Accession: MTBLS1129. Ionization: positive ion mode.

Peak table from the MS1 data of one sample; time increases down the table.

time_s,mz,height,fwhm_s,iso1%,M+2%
224,591.318,7.8e3,3,31,-
224,177.953,5.9e3,6,-,-
224,272.200,1.8e4,3,-,-
224,595.349,1.0e4,2,37,-
224,552.353,1.9e4,2,76,-
224,554.000,1.3e4,2,74,-
224,337.228,1.1e4,2,25,-
224,819.505,7.9e3,2,83,-
225,218.151,5.4e3,4,-,-
225,754.434,5.3e3,2,-,-
225,567.030,1.9e4,2,80,-
225,568.679,1.4e4,2,74,-
225,326.085,1.1e4,2,-,-
225,841.522,6.9e3,2,88,-
225,561.352,5.9e3,2,-,-
226,581.707,2.0e4,2,79,-
226,272.936,8.3e3,3,-,-
226,863.533,6.9e3,2,85,-
226,761.913,3.9e4,2,-,-
226,914.092,3.4e4,2,8,-
226,761.743,3.1e4,3,115,-
226,914.296,2.9e4,2,-,-
226,913.892,2.8e4,2,22,-
226,914.495,2.2e4,2,-,-
226,581.702,1.8e4,3,84,-
226,761.583,1.5e4,3,54,-
226,914.695,1.2e4,2,-,-
226,583.354,1.2e4,2,91,-
226,583.687,1.0e4,2,-,-
226,913.692,9.6e3,2,-,-
226,768.237,8.9e3,3,-,-
226,768.070,8.6e3,3,91,-
226,921.681,6.9e3,2,-,-
226,921.882,6.5e3,2,-,-
226,921.482,6.1e3,3,-,-
226,773.410,5.2e3,2,-,-
227,762.251,2.5e4,3,-,-
227,342.264,2.1e4,2,-,-
227,385.146,2.1e4,2,16,-
227,596.378,1.8e4,2,63,-
227,598.028,1.2e4,2,104,-
227,885.545,5.7e3,1,-,-
228,611.057,1.5e4,2,22,-
228,272.933,8.7e3,13,-,-
228,732.549,5.7e3,11,-,-
228,611.383,1.5e4,2,-,-
228,613.040,1.0e4,2,-,-
228,613.374,5.3e3,2,-,-
228,732.557,5.2e3,3,-,-
229,720.451,2.5e4,2,-,-
229,758.568,1.5e4,22,-,-
229,625.730,1.4e4,2,111,-
229,627.379,1.1e4,2,92,-
229,204.173,5.3e3,2,-,-
229,929.573,5.3e3,1,87,-
229,742.430,2.1e4,3,38,-
229,844.253,7.7e3,2,-,-
229,218.151,5.9e3,4,-,-
230,844.051,5.4e3,2,-,-
230,640.407,1.3e4,2,106,-
230,642.058,9.5e3,2,91,-
230,676.796,6.0e3,2,-,-
230,497.054,6.0e3,2,-,-
230,656.731,9.2e3,2,88,-
230,497.307,6.2e3,2,-,-
230,495.820,5.6e3,2,54,-
231,655.412,1.2e4,2,67,-
231,177.951,5.6e3,9,-,-
231,671.406,7.3e3,2,105,-
231,508.318,6.3e3,2,-,-
231,398.762,5.6e3,22,-,-
231,772.422,1.4e4,3,35,-
231,669.756,1.1e4,2,100,-
231,506.826,8.5e3,2,-,-
232,734.744,6.6e4,2,12,-
232,558.362,5.7e4,3,27,-
232,716.457,5.6e4,3,35,8
232,522.343,2.3e4,3,27,-
232,734.958,1.6e4,2,-,-
232,540.351,1.6e4,4,-,-
232,698.444,1.3e4,3,-,-
232,576.620,1.0e4,2,-,-
232,756.731,7.9e3,2,-,-
232,735.095,6.5e3,1,-,-
232,866.873,5.3e3,2,-,-
232,684.429,1.0e4,2,101,-
232,517.833,8.0e3,2,66,-
232,519.067,8.6e3,2,58,-
232,519.320,8.0e3,2,-,-
232,686.081,7.2e3,2,86,-
233,748.445,1.2e4,6,48,-
233,530.326,1.0e4,2,-,-
233,701.098,6.8e3,2,-,-
233,237.002,5.8e3,3,-,-
233,530.077,9.4e3,2,61,-
233,699.107,9.3e3,2,128,-
233,236.999,5.8e3,12,-,-
233,529.342,5.7e3,2,-,-
233,759.569,7.1e3,25,-,-
233,529.090,6.9e3,2,-,-
234,540.097,1.3e4,2,-,-
234,541.336,1.2e4,2,-,-
234,539.847,1.1e4,2,-,-
234,541.083,1.0e4,2,60,-
234,713.781,9.3e3,2,110,-
234,542.321,6.4e3,1,47,-
234,715.436,6.0e3,2,118,-
234,542.576,5.8e3,2,-,-
234,551.102,1.5e4,1,-,-
234,550.853,1.3e4,2,71,-
234,552.342,1.3e4,2,-,-
234,552.092,1.3e4,2,76,-
234,728.458,8.1e3,2,99,-
234,553.583,6.8e3,2,-,-
234,730.443,5.3e3,1,-,-
235,401.152,2.6e4,2,20,-
235,167.012,9.6e3,11,-,-
235,124.086,7.0e3,47,-,-
235,780.549,5.9e3,4,54,-
235,745.114,5.9e3,2,-,-
235,563.351,1.7e4,2,-,-
235,563.099,1.3e4,2,-,-
235,743.131,8.9e3,2,102,-
235,784.580,7.3e3,15,-,-
235,562.110,1.5e4,2,-,-
235,561.858,1.3e4,2,70,-
236,574.103,1.6e4,2,73,-
236,573.116,1.6e4,2,-,-
236,574.354,1.6e4,2,-,-
236,572.865,1.5e4,2,71,-
236,758.149,8.2e3,2,-,-
236,575.597,8.7e3,2,-,-
236,785.588,7.1e3,2,-,-
236,760.581,2.0e4,18,-,-
236,584.123,1.9e4,2,-,-
236,585.362,1.8e4,2,-,-
236,585.108,1.6e4,2,77,-
236,583.873,1.5e4,2,84,-
236,586.354,7.7e3,2,-,-
236,399.769,6.4e3,21,42,-
236,579.863,5.6e3,2,-,-
236,772.812,9.8e3,3,-,-
236,586.606,9.4e3,2,-,-
236,799.109,6.2e3,2,-,-
236,773.146,6.0e3,3,-,-
236,165.045,5.7e3,6,-,-
237,596.367,2.2e4,2,-,-
237,595.128,2.2e4,2,-,-
237,594.878,1.9e4,2,76,-
237,596.117,1.8e4,2,77,-
237,787.156,7.9e3,2,132,-
237,595.629,7.3e3,1,-,-
237,789.478,6.3e3,2,-,-
237,780.554,5.5e3,5,-,-
237,802.165,1.0e4,2,74,-
237,606.642,7.7e3,2,-,-
237,590.874,6.7e3,2,-,-
237,607.373,2.3e4,2,-,-
237,605.888,2.1e4,2,90,-
237,607.122,2.1e4,2,74,-
237,608.614,1.0e4,2,-,-
237,784.586,8.0e3,2,-,-
237,608.868,7.7e3,2,-,-
238,804.145,5.3e3,3,-,-
238,617.143,3.0e4,2,-,-
238,618.383,2.6e4,2,-,-
238,616.890,2.3e4,2,84,-
238,618.128,2.2e4,2,73,-
238,619.370,1.0e4,2,-,-
238,617.641,1.0e4,2,-,-
238,816.507,9.5e3,2,125,-
238,618.881,8.2e3,2,-,-
238,818.493,7.4e3,1,-,-
238,612.882,6.8e3,2,-,-
238,499.306,6.5e3,1,-,-
239,628.150,3.6e4,2,-,-
239,629.388,3.0e4,2,-,-
239,627.899,2.7e4,2,90,-
239,507.118,1.1e4,2,-,-
239,831.182,1.1e4,2,121,-
239,506.916,1.1e4,2,-,-
239,623.889,9.0e3,2,-,-
239,508.106,6.9e3,2,-,-
239,623.639,6.2e3,2,77,-
239,506.124,5.6e3,2,-,-
239,640.141,2.8e4,2,86,-
239,629.135,2.3e4,2,84,-
239,721.340,1.2e4,2,-,-
239,845.862,1.2e4,3,157,-
239,516.711,1.1e4,1,-,-
239,846.522,1.1e4,2,-,-
239,517.113,6.8e3,2,-,-
239,634.641,6.3e3,2,-,-
239,635.152,5.6e3,1,-,-
239,783.567,5.4e3,11,-,-
239,507.313,5.3e3,2,-,-
239,639.157,4.0e4,2,-,-
239,640.391,3.2e4,2,41,-
239,639.406,2.8e4,2,-,-
239,515.921,1.7e4,2,-,-
239,515.717,1.6e4,2,-,-
239,639.654,1.4e4,2,-,-
239,847.845,1.1e4,2,-,-
239,514.731,9.0e3,2,-,-
239,512.515,8.8e3,2,-,-
239,515.131,7.2e3,3,-,-
239,517.698,5.6e3,1,-,-
240,650.161,4.9e4,2,-,-
240,651.402,4.0e4,2,-,-
240,649.911,3.5e4,3,97,-
240,651.653,3.0e4,1,-,-
240,524.725,2.6e4,2,-,-
240,524.526,2.1e4,3,-,-
240,523.740,1.8e4,1,-,-
240,524.929,1.7e4,3,-,-
240,862.518,1.5e4,2,-,-
240,641.892,1.2e4,2,-,-
240,523.938,1.1e4,1,-,-
240,520.331,1.0e4,2,-,-
240,525.917,9.8e3,2,-,-
240,861.538,9.2e3,2,-,-
240,521.123,8.5e3,2,-,-
240,846.851,5.4e3,2,-,-
240,533.334,3.0e4,2,-,-
240,652.647,2.0e4,2,-,-
240,525.720,1.8e4,1,-,-
240,650.663,1.5e4,2,-,-
240,860.536,1.5e4,2,132,-
240,525.521,1.4e4,2,-,-
240,523.534,1.4e4,2,-,-
240,861.195,1.2e4,2,-,-
240,652.899,1.2e4,2,-,-
240,645.901,1.2e4,3,-,-
240,782.563,9.3e3,15,-,-
240,653.881,7.5e3,2,-,-
240,526.505,7.2e3,1,-,-
240,653.629,6.7e3,1,-,-
240,534.928,6.2e3,1,-,-
240,522.317,5.4e3,2,-,-
240,661.167,5.4e4,2,-,-
240,662.406,5.2e4,2,-,-
240,660.922,3.9e4,2,105,-
240,533.533,3.9e4,2,-,-
240,662.155,3.8e4,2,100,-
240,533.733,2.7e4,2,-,-
240,532.542,2.6e4,2,-,-
240,534.526,2.4e4,2,-,-
240,663.650,2.3e4,2,-,-
240,661.671,1.9e4,2,-,-
240,534.325,1.9e4,2,-,-
240,532.341,1.8e4,2,-,-
240,663.397,1.8e4,2,95,-
240,534.725,1.8e4,1,-,-
240,532.745,1.7e4,2,-,-
240,875.211,1.6e4,2,149,-
240,662.904,1.5e4,2,-,-
240,656.909,1.4e4,2,-,-
240,530.127,1.4e4,2,-,-
240,724.421,1.3e4,3,-,-
240,529.924,1.2e4,2,-,-
240,533.936,1.1e4,2,-,-
240,530.326,8.6e3,2,-,-
240,664.884,8.4e3,2,-,-
240,664.634,6.5e3,2,-,-
241,672.175,6.4e4,2,-,-
241,673.413,5.4e4,2,-,-
241,542.338,5.3e4,2,-,-
241,673.163,4.5e4,2,84,-
241,671.926,4.4e4,2,104,-
241,542.138,3.9e4,2,-,-
241,542.539,3.7e4,2,-,-
241,541.348,3.7e4,2,-,-
241,543.331,3.4e4,2,-,-
241,541.548,2.8e4,2,-,-
241,672.677,2.6e4,2,-,-
241,541.147,2.5e4,2,-,-
241,543.130,2.5e4,2,-,-
241,543.531,2.2e4,2,-,-
241,889.887,2.2e4,3,131,-
241,674.406,2.0e4,2,90,-
241,891.536,2.0e4,2,99,-
241,890.891,1.7e4,3,-,-
241,542.739,1.6e4,2,-,-
241,537.941,1.4e4,2,-,-
241,667.917,1.4e4,2,-,-
241,538.142,1.1e4,2,-,-
241,668.169,8.8e3,2,-,-
241,675.642,8.3e3,2,-,-
241,893.200,6.3e3,2,-,-
241,279.093,5.0e4,2,-,-
241,231.907,9.4e3,37,-,-
241,551.344,5.8e4,2,-,-
241,682.928,5.5e4,2,114,-
241,549.951,4.1e4,2,-,-
241,683.685,2.9e4,2,-,-
241,684.923,2.5e4,2,-,-
241,551.545,2.3e4,2,-,-
241,678.921,2.0e4,3,-,-
241,906.211,2.0e4,2,132,-
241,547.533,1.8e4,2,-,-
241,546.949,1.6e4,2,-,-
241,541.748,8.5e3,2,-,-
241,679.896,8.2e3,2,-,-
241,675.890,7.2e3,2,-,-
242,684.169,5.1e4,2,111,-
242,552.141,4.8e4,2,-,-
242,550.355,4.7e4,2,-,-
242,685.659,3.3e4,2,-,-
242,919.236,3.2e4,2,161,-
242,695.929,3.1e4,2,-,-
242,904.558,2.9e4,2,137,-
242,559.357,2.6e4,1,-,-
242,547.736,2.3e4,2,-,-
242,556.342,2.3e4,2,-,-
242,561.722,2.0e4,2,51,-
242,689.929,1.9e4,1,-,-
242,553.131,1.8e4,2,-,-
242,552.920,1.7e4,2,-,-
242,548.732,1.4e4,2,-,-
242,552.536,1.1e4,2,-,-
242,678.669,1.0e4,2,-,-
242,688.409,1.0e4,4,-,-
242,562.323,8.8e3,1,-,-
242,563.926,8.4e3,2,-,-
242,686.644,7.7e3,2,-,-
242,658.747,7.2e3,3,-,-
242,555.121,6.9e3,1,-,-
242,558.758,5.8e4,2,-,-
242,559.163,5.5e4,2,-,-
242,560.743,5.2e4,2,-,-
242,555.551,3.1e4,2,-,-
242,921.558,2.8e4,2,-,-
242,560.347,2.8e4,2,-,-
242,696.923,2.8e4,2,-,-
242,556.545,2.7e4,2,-,-
242,920.890,2.7e4,2,-,-
242,564.557,2.4e4,2,-,-
242,555.753,2.2e4,1,-,-
242,562.125,1.5e4,2,52,-
242,697.906,1.2e4,2,-,-
242,699.410,1.1e4,2,-,-
242,564.927,1.1e4,2,-,-
242,922.540,1.0e4,2,-,-
242,561.522,9.6e3,1,-,-
242,690.899,8.7e3,2,-,-
242,554.322,7.6e3,1,-,-
242,706.182,6.4e4,3,104,-
242,569.547,5.9e4,2,-,-
242,569.946,5.6e4,3,-,-
242,707.678,4.9e4,2,-,-
242,933.911,4.5e4,2,121,-
242,569.157,4.5e4,2,-,-
242,935.566,3.8e4,2,118,-
242,565.347,3.7e4,2,-,-
242,706.933,3.7e4,2,85,-
242,568.161,3.5e4,2,-,-
242,570.529,2.9e4,2,34,33
242,700.937,2.3e4,2,-,-
242,564.156,2.0e4,2,-,-
242,570.931,2.0e4,2,-,-
242,937.549,1.7e4,2,92,-
242,580.948,1.4e4,2,-,-
242,566.124,1.1e4,2,-,-
242,697.656,1.0e4,2,105,-
242,699.154,8.6e3,1,-,-
242,571.325,8.6e3,2,-,-
242,566.728,7.8e3,1,-,-
242,697.409,7.5e3,1,-,-
243,577.963,6.0e4,2,-,-
243,716.701,5.0e4,2,-,-
243,576.968,4.6e4,2,-,-
243,573.950,3.1e4,2,-,-
243,570.730,3.0e4,2,-,-
243,712.196,1.7e4,2,-,-
243,708.912,1.6e4,2,-,-
243,573.731,1.6e4,2,-,-
243,569.327,1.6e4,2,-,-
243,570.329,1.5e4,2,-,-
243,949.926,1.4e4,2,-,-
243,579.932,1.4e4,1,-,-
243,571.130,1.3e4,2,-,-
243,939.197,1.2e4,1,-,-
243,708.660,1.2e4,2,-,-
243,710.411,9.9e3,2,-,-
243,567.326,7.7e3,2,-,-
243,721.921,7.1e3,1,-,-
243,948.586,5.0e4,2,151,-
243,718.682,4.9e4,2,-,-
243,574.151,4.2e4,2,-,-
243,950.238,4.0e4,2,135,-
243,579.537,3.9e4,2,-,-
243,718.431,3.5e4,2,109,-
243,573.363,3.1e4,2,-,-
243,578.956,3.0e4,2,-,-
243,578.159,2.2e4,2,-,-
243,591.142,2.1e4,1,-,-
243,574.931,2.0e4,1,49,-
243,951.891,1.7e4,1,147,-
243,719.669,1.6e4,2,65,-
243,719.916,1.6e4,2,-,-
